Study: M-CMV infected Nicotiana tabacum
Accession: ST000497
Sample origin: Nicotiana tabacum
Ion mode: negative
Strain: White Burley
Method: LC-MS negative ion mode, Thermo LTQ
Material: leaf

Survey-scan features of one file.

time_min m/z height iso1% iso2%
2.17 230.1 1.3e3 - -
2.17 279.9 8.7e2 - -
2.17 410.0 8.6e2 - -
2.17 957.1 8.2e2 40 -
2.17 859.6 7.7e2 61 -
2.17 345.2 7.2e2 - -
2.17 237.9 7.1e2 - -
2.17 879.6 7.1e2 - -
2.17 306.2 6.7e2 - -
2.18 438.3 3.0e3 - -
2.18 302.0 3.0e3 22 -
2.18 258.0 2.2e3 - -
2.18 224.2 1.2e3 - -
2.18 413.3 9.6e2 - -
2.19 206.3 3.6e3 - -
2.19 160.3 1.5e3 - -
2.19 412.1 9.3e2 - -
2.20 396.1 9.0e2 - -
2.20 335.1 8.3e2 - -
2.20 295.3 7.5e2 - -
2.21 289.1 3.1e3 - -
2.21 178.4 3.1e3 - -
2.21 222.2 2.3e3 - -
2.21 451.1 1.7e3 - -
2.21 386.3 1.7e3 - -
2.21 245.0 3.0e3 - -
2.21 423.2 2.4e3 - -
2.21 290.0 1.2e3 - -
2.22 546.4 6.9e2 - -
2.23 250.3 1.9e3 - -
2.23 515.6 7.7e2 - -
2.24 247.1 4.2e3 - -
2.24 411.2 1.2e3 - -
2.24 365.0 8.5e2 - -
2.24 449.3 7.0e2 - -
2.24 357.2 6.9e2 - -
2.25 236.3 1.9e3 - -
2.25 365.4 1.3e3 - -
2.25 265.1 1.2e3 - -
2.25 357.3 1.2e3 - -
